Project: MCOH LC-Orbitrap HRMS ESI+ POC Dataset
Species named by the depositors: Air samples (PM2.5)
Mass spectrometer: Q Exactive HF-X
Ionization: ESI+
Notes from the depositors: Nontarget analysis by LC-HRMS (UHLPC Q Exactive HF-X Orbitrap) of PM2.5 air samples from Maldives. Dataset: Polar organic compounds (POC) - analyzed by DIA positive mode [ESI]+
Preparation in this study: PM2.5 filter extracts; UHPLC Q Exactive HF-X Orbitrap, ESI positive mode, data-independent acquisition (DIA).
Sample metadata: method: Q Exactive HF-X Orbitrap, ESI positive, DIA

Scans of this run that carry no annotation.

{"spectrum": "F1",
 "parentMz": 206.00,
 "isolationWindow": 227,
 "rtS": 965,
 "data": [[100.116, 100], [78.999, 24], [55.055, 23], [107.051, 14], [98.988, 13], [83.093, 13], [95.054, 11], [91.060, 10], [57.070, 9], [81.077, 8]]}

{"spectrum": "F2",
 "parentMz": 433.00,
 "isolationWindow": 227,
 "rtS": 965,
 "data": [[55.055, 100], [100.116, 67], [91.060, 54], [57.070, 39], [83.093, 34], [98.988, 30], [67.054, 29], [81.077, 26], [95.090, 24], [69.070, 21]]}

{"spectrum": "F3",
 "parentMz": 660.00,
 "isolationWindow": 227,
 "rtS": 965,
 "data": [[100.116, 100], [57.070, 63], [91.060, 59], [182.154, 49], [71.086, 44], [575.504, 39], [579.161, 37], [55.055, 37], [210.149, 34], [83.093, 32]]}

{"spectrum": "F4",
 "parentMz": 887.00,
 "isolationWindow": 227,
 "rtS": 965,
 "data": [[71.086, 100], [85.108, 96], [91.060, 93], [87.050, 86], [778.569, 81], [184.074, 70], [89.066, 68], [95.090, 57], [81.077, 48], [109.101, 41]]}

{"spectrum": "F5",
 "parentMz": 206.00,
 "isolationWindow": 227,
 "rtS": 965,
 "data": [[100.116, 100], [55.055, 24], [78.999, 23], [107.051, 14], [83.093, 13], [95.054, 11], [98.988, 11], [91.060, 9], [67.054, 9], [81.077, 9]]}

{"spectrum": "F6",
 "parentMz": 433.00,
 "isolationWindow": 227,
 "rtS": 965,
 "data": [[55.055, 100], [100.116, 67], [91.060, 55], [57.070, 35], [83.093, 34], [81.077, 28], [98.988, 27], [67.054, 26], [95.090, 24], [71.086, 22]]}

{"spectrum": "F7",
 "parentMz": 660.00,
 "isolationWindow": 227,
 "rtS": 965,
 "data": [[100.116, 100], [57.070, 64], [91.060, 62], [182.154, 47], [71.086, 46], [575.504, 46], [646.490, 43], [579.161, 40], [83.093, 33], [210.149, 32]]}

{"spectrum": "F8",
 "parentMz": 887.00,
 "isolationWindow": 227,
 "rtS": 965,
 "data": [[71.086, 100], [85.108, 93], [91.060, 86], [87.050, 79], [184.074, 69], [89.066, 62], [95.090, 56], [778.569, 51], [81.077, 47], [109.101, 39]]}

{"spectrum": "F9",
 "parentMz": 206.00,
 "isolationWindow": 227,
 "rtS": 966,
 "data": [[100.116, 100], [55.055, 25], [78.999, 23], [98.988, 13], [107.051, 13], [83.093, 12], [95.054, 11], [91.060, 10], [81.077, 9], [67.054, 9]]}

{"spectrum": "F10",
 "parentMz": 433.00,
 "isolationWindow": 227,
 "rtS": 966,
 "data": [[55.055, 100], [100.116, 66], [91.060, 53], [57.070, 33], [83.093, 32], [98.988, 29], [67.054, 25], [81.077, 25], [95.090, 21], [73.047, 19]]}

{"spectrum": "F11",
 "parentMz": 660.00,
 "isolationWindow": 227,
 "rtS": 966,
 "data": [[100.116, 100], [57.070, 70], [91.060, 60], [182.154, 50], [71.086, 43], [55.055, 36], [83.093, 34], [575.504, 33], [210.149, 32], [69.070, 30]]}

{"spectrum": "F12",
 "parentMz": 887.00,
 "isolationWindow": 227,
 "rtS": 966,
 "data": [[85.108, 100], [71.086, 98], [91.060, 87], [87.050, 80], [184.074, 78], [89.066, 69], [95.090, 58], [81.077, 47], [109.101, 43], [778.569, 38]]}
